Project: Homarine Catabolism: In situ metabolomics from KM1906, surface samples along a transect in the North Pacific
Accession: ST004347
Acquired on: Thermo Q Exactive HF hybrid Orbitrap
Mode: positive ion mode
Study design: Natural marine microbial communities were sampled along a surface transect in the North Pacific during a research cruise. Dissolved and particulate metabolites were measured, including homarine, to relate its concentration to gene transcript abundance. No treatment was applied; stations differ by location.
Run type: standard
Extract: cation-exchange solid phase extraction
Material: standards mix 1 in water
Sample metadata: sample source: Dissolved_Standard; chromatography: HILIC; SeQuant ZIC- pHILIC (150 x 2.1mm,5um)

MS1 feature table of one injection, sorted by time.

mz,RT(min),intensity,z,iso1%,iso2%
153.077,20.03,1.9e4,-,-,-
170.154,20.03,1.8e4,-,-,-
379.901,20.05,2.2e4,-,-,-
516.820,20.05,2.1e4,-,-,-
164.971,20.05,2.1e4,-,-,-
230.175,20.05,1.7e4,-,-,-
419.894,20.07,1.9e4,-,-,-
232.114,20.07,1.7e4,-,-,-
322.868,20.07,1.7e4,-,-,-
227.241,20.08,1.7e4,-,-,-
454.878,20.10,2.1e4,-,-,-
239.128,20.10,2.1e4,-,-,-
340.268,20.10,1.7e4,-,-,-
181.123,20.11,1.8e4,-,-,-
143.107,20.13,1.7e4,-,-,-
172.133,20.14,1.7e4,-,-,-
77.039,20.16,5.1e4,-,-,-
318.900,20.16,1.7e4,-,-,-
113.060,20.17,1.8e4,-,-,-
335.979,20.17,1.8e4,-,-,-
420.333,20.19,2.1e4,-,-,-
227.238,20.19,1.8e4,-,-,-
492.325,20.20,2.0e4,-,-,-
249.185,20.20,1.7e4,-,-,-
157.123,20.20,1.7e4,-,-,-
217.951,20.22,1.6e4,-,-,-
112.087,20.25,2.0e4,-,-,-
340.916,20.25,2.0e4,-,-,-
230.140,20.25,1.8e4,-,-,-
335.945,20.27,2.6e4,-,-,-
453.903,20.27,1.7e4,-,-,-
274.894,20.28,2.7e4,-,-,-
207.018,20.30,2.2e4,-,-,-
620.847,20.30,1.8e4,-,-,-
216.160,20.31,1.7e4,-,-,-
434.870,20.39,1.7e4,-,-,-
124.042,20.44,3.9e4,-,-,-
334.961,20.44,1.9e4,-,-,-
316.189,20.44,1.8e4,-,-,-
419.894,20.45,2.1e4,-,-,-
274.960,20.45,1.8e4,-,-,-
164.971,20.47,2.1e4,-,-,-
344.893,20.47,1.7e4,-,-,-
311.945,20.48,4.8e4,-,-,-
103.087,20.48,2.3e4,-,-,-
200.968,20.48,2.1e4,-,-,-
473.114,20.52,1.9e4,-,-,-
530.859,20.52,1.8e4,-,-,-
397.915,20.55,1.7e4,-,-,-
447.348,20.55,1.6e4,-,-,-
209.154,20.56,1.7e4,-,-,-
106.972,20.59,2.6e4,-,-,-
103.087,20.62,2.4e4,-,-,-
210.930,20.62,1.9e4,-,-,-
233.123,20.62,1.8e4,-,-,-
97.040,20.64,9.0e4,-,-,-
120.056,20.64,7.4e4,-,-,-
85.052,20.64,5.9e4,-,-,-
137.057,20.64,5.8e4,-,-,-
85.077,20.64,4.2e4,-,-,-
70.041,20.64,3.6e4,-,-,-
108.045,20.64,3.0e4,-,-,-
107.061,20.64,2.6e4,-,-,-
86.097,20.64,2.5e4,-,-,-
120.081,20.64,1.9e4,-,-,-
151.112,20.64,1.8e4,-,-,-
95.061,20.66,8.8e4,-,-,-
96.045,20.66,7.3e4,-,-,-
96.056,20.66,6.2e4,-,-,-
69.045,20.66,3.9e4,-,-,-
208.935,20.66,3.4e4,-,-,-
84.081,20.66,3.3e4,-,-,-
113.046,20.66,2.8e4,-,-,-
261.144,20.66,2.5e4,-,-,-
144.081,20.66,2.1e4,-,-,-
84.045,20.66,1.8e4,-,-,-
106.066,20.66,1.8e4,-,-,-
179.064,20.67,2.1e4,-,-,-
370.983,20.69,4.2e4,-,-,-
97.051,20.69,2.5e4,-,-,-
175.054,20.69,2.2e4,-,-,-
227.240,20.69,2.1e4,-,-,-
127.062,20.69,2.0e4,-,-,-
123.056,20.70,5.4e4,-,-,-
127.073,20.70,3.2e4,-,-,-
151.097,20.70,1.8e4,-,-,-
240.069,20.70,1.7e4,-,-,-
473.113,20.70,1.7e4,-,-,-
107.967,20.72,2.2e4,-,-,-
274.274,20.72,2.0e4,-,-,-
127.087,20.72,1.9e4,-,-,-
109.077,20.72,1.7e4,-,-,-
313.997,20.72,1.7e4,-,-,-
128.082,20.73,2.1e4,-,-,-
165.068,20.73,1.8e4,-,-,-
220.926,20.75,6.0e4,-,-,-
294.952,20.75,4.9e4,-,-,-
422.869,20.75,4.4e4,-,-,-
413.052,20.75,1.8e4,-,-,-
127.076,20.75,1.8e4,-,-,-
